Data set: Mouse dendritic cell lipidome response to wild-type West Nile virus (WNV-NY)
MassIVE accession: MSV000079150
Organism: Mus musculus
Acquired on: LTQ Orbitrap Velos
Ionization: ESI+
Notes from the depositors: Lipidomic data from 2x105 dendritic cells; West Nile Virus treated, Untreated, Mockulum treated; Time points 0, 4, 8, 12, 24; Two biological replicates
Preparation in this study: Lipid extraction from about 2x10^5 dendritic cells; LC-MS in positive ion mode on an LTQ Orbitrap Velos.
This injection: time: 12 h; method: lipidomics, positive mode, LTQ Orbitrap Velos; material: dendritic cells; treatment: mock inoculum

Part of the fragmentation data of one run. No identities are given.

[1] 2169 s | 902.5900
mz,intensity
311.2714,17
353.0348,8
383.2882,11
590.5771,17
631.5897,15
782.8905,7
817.1785,14
860.7666,9
885.6797,100
893.6047,7

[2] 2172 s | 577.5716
mz,intensity
265.2773,7
282.2287,98
296.2692,100
311.3215,9
437.0313,4
448.3018,5
521.2829,4
559.5267,11
560.4919,7
569.1087,27

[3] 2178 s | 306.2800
mz,intensity
151.0709,83
160.1935,30
180.1034,27
205.2003,53
208.9447,49
222.1951,58
250.1627,62
263.2802,42
288.2728,100
289.2234,81

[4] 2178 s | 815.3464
mz,intensity
116.9688,56
127.9570,3
135.0208,3
184.0744,20
195.0373,100
219.1758,3
225.1700,3
311.2966,3
398.3674,3
574.4884,3

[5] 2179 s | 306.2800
mz,intensity
151.0644,44
159.0172,17
162.9771,18
164.0192,23
236.2733,31
246.2225,47
264.1667,19
288.2324,100
289.2172,96
292.0361,21

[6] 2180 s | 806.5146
mz,intensity
152.0078,4
184.0747,7
219.1758,4
241.1582,3
370.1765,18
588.3452,14
806.5134,100

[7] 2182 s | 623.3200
mz,intensity
147.1179,3
148.1211,1
244.9992,2
296.1152,1
377.0952,1
378.0983,2
433.1575,10
434.1605,18
435.1631,10
623.3223,100

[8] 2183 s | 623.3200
mz,intensity
336.1886,9
337.2065,9
417.1756,47
433.1909,22
434.2180,40
435.2207,12
510.2771,20
511.2426,33
566.3782,33
567.3083,100

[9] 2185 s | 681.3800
mz,intensity
195.0363,17
371.2822,23
439.2757,15
621.9315,56
622.5846,100
623.5936,34
625.4003,21
649.3419,35
663.8337,33
673.6359,18

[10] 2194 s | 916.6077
mz,intensity
329.6600,16
397.1013,15
509.3316,59
510.2121,16
565.2455,49
621.2028,100
834.1442,16
883.5513,18
890.5759,17
899.1455,73

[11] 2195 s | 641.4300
mz,intensity
94.0636,3
219.1759,100
340.2105,3
389.7267,3
423.3284,8
585.2582,8
585.3088,5
602.0235,3
604.5442,3

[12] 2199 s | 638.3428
mz,intensity
337.0243,4
353.1873,3
354.1939,4
393.0886,10
394.0921,9
509.1542,3
525.1833,7
526.1866,30
581.2427,13
582.2480,100

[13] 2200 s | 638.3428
mz,intensity
526.1951,3
581.4067,19
582.2852,92
583.3380,3
621.3226,100

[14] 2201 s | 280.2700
mz,intensity
142.0994,3
149.1905,4
165.1844,5
170.1802,3
179.1737,3
182.2314,3
184.1552,3
245.2278,41
262.3180,7
263.2485,100

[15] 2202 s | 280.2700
mz,intensity
109.1491,2
149.1566,2
151.1996,2
156.1963,2
184.1825,2
245.1996,47
245.9700,2
262.2941,7
263.2409,100

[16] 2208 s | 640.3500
mz,intensity
297.2815,17
331.1318,30
332.1347,20
388.2005,14
433.1573,13
434.1609,29
527.1953,14
528.1915,19
583.2523,29
584.2549,100

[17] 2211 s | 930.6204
mz,intensity
310.3336,52
480.4211,6
599.4241,4
621.3270,100
622.3927,5
685.0037,6
697.4336,7
824.9924,7
881.3969,4
912.7793,12

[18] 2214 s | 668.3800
mz,intensity
279.1163,4
280.1200,4
336.1831,5
455.1325,4
510.1928,16
511.1948,24
566.2560,5
567.2583,12
622.3182,12
623.3219,100

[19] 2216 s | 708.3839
mz,intensity
184.0743,30
279.1170,9
291.2449,21
292.2477,18
453.1245,10
509.1891,32
551.3375,10
565.2498,9
621.3154,100
678.3563,21

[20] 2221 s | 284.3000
mz,intensity
102.1063,9
126.0456,2
163.1406,2
172.2238,3
186.1925,3
207.2031,2
247.2701,5
249.2090,33
249.8379,3
267.2794,100

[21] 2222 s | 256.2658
mz,intensity
110.1214,21
138.0016,17
158.0777,100
163.1599,20
181.9741,23
196.0973,33
221.1499,25
238.2947,42
239.2192,75
241.2083,18

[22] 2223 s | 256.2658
mz,intensity
74.0429,58
97.1166,46
100.1021,34
172.2024,81
198.8161,43
210.1398,47
211.9659,39
224.2123,41
238.2478,100
239.2796,73

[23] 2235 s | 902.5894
mz,intensity
311.3744,100
576.8550,15
621.5115,46
709.0669,21
788.6249,24
809.7916,22
842.7322,18
844.9539,15
867.7494,48
885.7469,78

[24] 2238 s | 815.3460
mz,intensity
116.9689,51
184.0745,19
195.0375,100
199.0069,2
311.2975,4
511.5047,2
586.6115,2

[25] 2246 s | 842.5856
mz,intensity
388.2403,80
649.3792,60
658.4344,72
665.5777,59
720.5135,92
757.4916,71
768.5925,87
807.5743,80
824.5665,100
825.5522,72

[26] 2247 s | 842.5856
mz,intensity
445.4796,87
466.4414,91
603.6761,80
618.5487,86
650.0830,79
722.2893,87
728.5350,100
733.7701,88
799.5286,70
831.3499,82

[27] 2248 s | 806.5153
mz,intensity
152.0078,5
184.0747,6
219.1760,4
241.1580,3
370.1765,18
588.3456,13
806.5135,100

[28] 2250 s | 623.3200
mz,intensity
147.1181,3
148.1212,1
189.1653,1
244.9994,3
377.0954,2
378.0973,2
433.1574,11
434.1603,21
435.1628,10
623.3220,100

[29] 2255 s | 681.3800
mz,intensity
195.0065,14
397.3769,9
609.7788,10
616.4759,11
618.9695,20
622.4762,100
636.2819,23
637.4697,15
663.9906,34
673.0707,15

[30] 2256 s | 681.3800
mz,intensity
195.0401,21
399.3366,8
564.1063,8
583.3526,8
616.3748,11
617.1902,8
621.6523,28
622.3923,100
636.4422,12
663.3913,6

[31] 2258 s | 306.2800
mz,intensity
85.8992,21
152.1328,21
222.2110,24
236.0937,21
247.2607,19
270.3001,21
272.1727,19
288.2709,100
289.1784,84
298.1790,20

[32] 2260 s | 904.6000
mz,intensity
311.3444,96
444.2554,51
592.4055,40
620.5524,43
677.3220,42
775.3280,47
813.8146,55
817.5449,47
819.6447,42
886.4736,100

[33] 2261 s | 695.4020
mz,intensity
116.1355,3
225.9915,3
352.3615,3
353.1897,15
525.2198,3
538.2805,9
581.2828,30
614.7249,4
637.3457,100
695.3948,14

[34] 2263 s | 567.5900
mz,intensity
282.2614,4
283.1838,5
284.2574,100
285.1492,7
495.4737,35
509.3301,7
510.2866,7
511.1879,25
549.4517,23
550.3908,7

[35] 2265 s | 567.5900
mz,intensity
279.1619,3
282.3050,4
284.2643,100
285.3151,5
495.5416,17
509.4524,9
511.2496,20
512.2287,3
549.4742,12
550.3725,4

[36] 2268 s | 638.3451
mz,intensity
165.0325,11
297.1277,7
353.1903,55
354.1938,52
525.2245,8
526.2323,13
581.2881,26
582.2227,14
582.2959,65
638.3516,100

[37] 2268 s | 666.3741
mz,intensity
215.1445,3
223.0533,3
271.2075,7
279.1162,9
335.1793,10
433.1573,4
453.1259,6
509.1887,39
565.2515,16
621.3146,100

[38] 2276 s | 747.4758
mz,intensity
184.0068,61
377.9387,42
424.9579,39
606.6707,100
612.8676,41
695.3101,34
704.6550,69
717.2207,45
730.2313,85
739.1248,100

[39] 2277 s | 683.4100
mz,intensity
165.0323,26
241.0642,11
297.1272,13
353.1902,70
354.1936,74
525.2211,9
526.2242,26
581.2838,21
582.2880,100
638.3500,96

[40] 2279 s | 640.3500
mz,intensity
353.1906,5
354.1937,13
355.1964,15
356.1988,7
527.2246,3
528.2286,4
582.2850,2
583.2900,19
584.2930,44
640.3561,100

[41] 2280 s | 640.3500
mz,intensity
354.1844,8
355.2540,8
356.2115,3
527.3661,3
528.2899,3
582.3640,12
583.3776,56
584.3511,100
585.4586,6
623.5696,13

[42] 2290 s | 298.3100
mz,intensity
122.9578,6
124.0860,7
228.2439,9
242.2703,12
244.3036,100
262.2672,6
263.2802,32
266.1534,10
280.3034,35
281.2520,69

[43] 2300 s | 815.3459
mz,intensity
116.9690,31
133.0864,3
184.0748,22
185.0800,3
195.0376,100
260.8605,2
311.2978,7
312.2988,4
465.9832,3
765.2302,3

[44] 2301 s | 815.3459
mz,intensity
184.0614,6
194.9639,100
219.2211,6
311.3289,12
630.7167,4
731.3973,4
755.5110,6
771.7635,5
797.6141,18
798.5931,12

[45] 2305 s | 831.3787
mz,intensity
116.9689,31
133.0869,8
195.0375,100
311.2966,67
312.3001,11
353.1903,3
581.2830,5
637.3455,11

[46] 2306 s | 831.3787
mz,intensity
194.9587,5
311.2838,37
312.2581,11
443.4768,3
637.3541,100
813.0460,8
813.6569,55
814.6143,30

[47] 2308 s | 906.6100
mz,intensity
287.0500,16
489.2245,15
611.5825,33
627.6653,22
637.4414,100
713.3944,15
801.5765,14
871.4535,21
888.1663,15
888.7687,31

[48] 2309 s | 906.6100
mz,intensity
607.6987,20
623.2600,44
624.6061,83
627.3058,24
637.3666,100
766.1101,25
850.6073,36
874.5339,22
888.4460,21
889.5747,51

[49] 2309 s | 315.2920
mz,intensity
107.0876,78
121.0146,81
129.9364,81
135.1188,96
171.1044,83
179.1357,83
215.8650,86
216.1698,99
273.3008,100
302.8680,89

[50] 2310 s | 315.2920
mz,intensity
157.1213,6
187.1322,9
203.2349,6
243.2200,6
255.2247,6
268.3343,14
269.2181,6
284.9799,5
297.3297,100
298.2257,8

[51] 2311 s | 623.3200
mz,intensity
147.1179,3
148.1214,2
244.9990,2
295.1108,1
377.0939,2
378.0966,2
433.1573,12
434.1603,21
435.1629,10
623.3218,100

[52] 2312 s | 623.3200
mz,intensity
336.1270,11
417.1343,38
433.1524,31
434.1445,56
435.1371,17
510.1922,23
511.1931,36
566.2965,30
567.2805,100
623.3248,100

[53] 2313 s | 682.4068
mz,intensity
353.1900,21
525.2220,4
581.2852,37
637.3465,100

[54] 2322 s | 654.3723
mz,intensity
311.2968,10
393.0880,3
525.1851,4
542.1677,2
581.2467,4
598.2209,5
598.2805,2
637.3101,100

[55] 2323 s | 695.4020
mz,intensity
97.9227,5
160.1803,4
219.8938,5
233.2364,5
349.8624,5
353.1874,14
581.2811,27
591.2494,4
637.3448,100
695.3983,18

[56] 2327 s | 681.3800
mz,intensity
397.4839,18
398.3546,20
607.2558,19
621.3647,33
622.4478,100
625.3374,17
628.3364,16
663.2207,26
664.2699,25
672.9932,53

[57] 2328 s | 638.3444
mz,intensity
165.0323,22
297.1267,15
353.1901,100
354.1936,69
393.0892,36
394.0922,19
526.1800,29
581.2943,27
582.2346,86
582.3099,57

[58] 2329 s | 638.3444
mz,intensity
353.2276,8
354.2152,6
525.3363,2
526.2712,4
581.3741,37
582.3298,100
583.2383,3
621.3556,10

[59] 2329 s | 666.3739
mz,intensity
215.1443,3
223.0535,3
271.2073,7
279.1164,9
335.1794,11
433.1570,5
453.1260,6
509.1888,37
565.2517,16
621.3146,100

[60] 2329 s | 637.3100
mz,intensity
165.0325,3
241.0644,2
297.1274,3
337.0262,3
353.1903,39
393.0897,12
525.1808,24
525.2531,2
581.2404,100
581.3183,16

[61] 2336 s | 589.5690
mz,intensity
306.1908,100
370.2593,11
384.1444,15
449.3093,22
460.3605,8
487.6570,8
515.3793,9
571.4826,51
572.4789,26
573.3257,17

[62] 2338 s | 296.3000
mz,intensity
156.1485,5
212.2454,11
226.1696,7
240.2304,6
243.1605,19
247.2882,8
261.1976,55
265.2314,6
278.2732,9
279.2384,100

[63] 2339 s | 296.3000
mz,intensity
128.0952,6
156.1743,5
191.2134,6
198.1779,5
212.2087,6
223.1693,4
240.2768,8
261.2510,48
278.2531,6
279.2644,100

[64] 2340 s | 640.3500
mz,intensity
257.2407,8
315.3338,15
354.2302,7
355.2790,8
434.2036,8
582.1475,6
583.3529,38
584.2548,84
622.6672,21
623.4789,100

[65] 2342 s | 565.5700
mz,intensity
215.0579,4
271.1998,7
279.1154,6
282.2124,54
284.2949,28
309.3526,4
335.1999,14
453.1653,8
509.2000,100
510.2066,4

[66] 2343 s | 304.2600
mz,intensity
192.1770,13
204.2122,11
212.2087,22
220.0587,21
227.1375,9
241.3028,24
268.2209,55
269.3313,19
285.2569,17
286.3351,100

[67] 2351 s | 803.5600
mz,intensity
219.1507,100
220.1330,75
221.2552,23
560.4359,9
647.9934,9
674.3435,8
730.4215,9
747.3655,15
785.3224,26
786.5471,76

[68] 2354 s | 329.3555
mz,intensity
91.9248,3
98.9849,100
116.9693,5
174.9933,18
176.9909,10
184.2076,4
185.2103,3
195.0373,27
268.2651,15
325.1199,3

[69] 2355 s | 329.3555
mz,intensity
99.0547,3
175.0154,11
177.0899,4
250.9995,50
252.9561,100
254.0159,10
255.1270,4
273.2098,6
311.3017,32
312.2961,10

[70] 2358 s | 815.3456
mz,intensity
116.9688,29
184.0746,29
185.0798,3
195.0374,100
214.8155,2
311.2957,8
312.3022,3
393.6941,2
436.9903,2
763.5604,3

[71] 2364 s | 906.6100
mz,intensity
309.1861,26
389.3516,29
402.7410,34
617.5396,33
623.6121,100
637.6139,30
748.6260,36
834.8955,31
871.6561,55
889.4193,71

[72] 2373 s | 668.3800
mz,intensity
311.2957,3
336.1826,5
337.1853,3
385.2404,3
510.1919,10
511.1950,17
566.2554,5
567.2579,16
622.3180,13
623.3217,100

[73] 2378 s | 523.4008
mz,intensity
267.3221,12
295.2683,6
433.3311,42
451.3267,26
463.3377,9
467.3201,16
505.3046,100
506.3862,31
507.2529,7
514.9299,9

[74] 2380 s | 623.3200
mz,intensity
147.1179,3
148.1212,2
244.9992,3
295.1114,1
377.0948,2
378.0971,2
433.1573,11
434.1604,20
435.1627,10
623.3218,100

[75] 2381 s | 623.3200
mz,intensity
377.0764,10
378.1214,11
417.1562,10
433.1452,68
434.1482,100
435.1443,29
510.1999,22
511.2095,14
566.2673,28
567.2759,42

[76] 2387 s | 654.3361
mz,intensity
100.0739,6
273.8506,6
311.2964,100
330.1051,7
354.1931,7
477.5247,7
541.1545,9
542.1666,40
598.2280,72
637.3161,13

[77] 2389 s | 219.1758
mz,intensity
57.0565,6
109.0963,7
135.1526,34
140.9928,100
159.1798,8
160.9678,5
177.0433,20
191.1357,19
201.1361,15
203.1936,26

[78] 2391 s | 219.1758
mz,intensity
119.0115,6
123.1525,8
134.9279,5
140.9891,100
141.8661,7
149.0340,11
163.1298,11
177.1374,12
201.2202,63
201.8691,10

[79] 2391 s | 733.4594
mz,intensity
184.0746,100
185.0781,14
191.1443,12

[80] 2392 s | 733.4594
mz,intensity
183.9715,73
185.0558,8
482.2598,4
604.2871,100
642.5524,4
660.4358,22
677.3890,4
698.3496,33
715.5554,9
716.4308,20

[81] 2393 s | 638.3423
mz,intensity
284.2969,4
337.0264,4
353.1930,3
393.0890,10
394.0928,9
470.1235,3
525.1829,8
526.1863,25
581.2455,13
582.2490,100

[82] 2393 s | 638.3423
mz,intensity
526.3237,3
581.2968,18
582.2945,100
583.2325,5
621.3538,28

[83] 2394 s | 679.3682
mz,intensity
184.0997,100
447.6589,58
491.3489,49
520.5842,68
538.3241,61
605.3952,45
620.8522,39
661.5239,51
662.6117,99
669.7133,37

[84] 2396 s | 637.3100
mz,intensity
147.1178,4
239.0482,3
337.0257,14
353.1898,6
393.0890,28
449.1517,4
469.1205,7
525.1832,45
581.2463,100
637.3085,39

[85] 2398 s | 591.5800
mz,intensity
306.3389,43
307.3473,76
308.2804,100
309.3026,40
450.3730,65
531.3301,16
532.3671,18
535.3456,18
573.5942,95
574.5933,63

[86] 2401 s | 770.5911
mz,intensity
184.0746,76
185.0767,4
284.2957,10
311.2954,9
319.1119,10
375.1744,100
431.2375,43
487.3019,7
552.3440,5
629.5541,11

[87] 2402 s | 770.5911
mz,intensity
375.1387,7
431.1982,22
487.2541,100
629.4448,17

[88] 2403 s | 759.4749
mz,intensity
184.0031,100
185.0542,21
219.1434,19
468.2733,23
524.3124,60
629.6153,20
630.4006,33
640.4451,25
686.3921,19
742.5222,15

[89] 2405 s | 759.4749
mz,intensity
184.0499,100
185.1044,19
219.2450,24
468.2003,21
524.3053,68
617.7635,22
629.6050,20
630.4128,44
640.4307,34
742.5081,40

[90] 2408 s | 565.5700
mz,intensity
241.2257,3
271.1928,8
279.1490,4
281.3126,4
282.2405,83
284.2127,49
335.1911,15
453.1031,6
509.1671,100
547.5638,4

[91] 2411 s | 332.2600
mz,intensity
123.1588,40
222.0566,38
239.0165,58
248.1614,54
254.1788,67
263.1794,48
273.3199,49
286.7913,53
291.2722,35
323.7387,100

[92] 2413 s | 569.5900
mz,intensity
284.3126,48
285.2888,100
286.2879,46
286.9521,3

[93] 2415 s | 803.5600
mz,intensity
203.1463,7
219.1049,100
220.1304,94
221.1310,22
561.4714,6
618.1266,8
729.1116,7
730.3109,15
785.5771,24
786.5024,56

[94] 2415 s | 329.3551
mz,intensity
98.9849,100
116.9690,6
174.9932,11
176.9898,9
189.1657,4
195.0374,29
268.2651,28
268.9566,4
285.2971,4
311.2751,5

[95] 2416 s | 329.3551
mz,intensity
175.0076,8
177.0428,9
189.1711,5
250.9966,38
251.9273,9
252.9661,100
254.0450,5
257.1561,4
268.2822,12
311.2411,30

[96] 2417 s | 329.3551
mz,intensity
175.0917,8
177.0816,9
251.1201,38
252.2214,5
253.0103,100
253.8629,6
268.3359,17
273.1461,7
293.3110,5
311.3043,29

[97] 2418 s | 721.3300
mz,intensity
184.0746,100
279.1147,19
313.0868,36
369.1473,30
471.1732,84
515.1624,45
609.2031,19
633.2410,52
665.2680,57
721.3403,40

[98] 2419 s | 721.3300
mz,intensity
369.1394,15
471.1044,2
515.1265,29
592.2616,5
609.1562,17
633.2826,6
665.2413,100
666.0276,3
689.3644,4

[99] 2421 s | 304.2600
mz,intensity
276.7147,1
294.8703,1
301.8253,1
304.2629,100

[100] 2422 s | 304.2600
mz,intensity
149.1285,13
166.9927,12
181.0399,46
185.1935,14
216.1619,9
241.0226,16
251.0606,12
262.1959,16
286.2399,100
286.9950,26
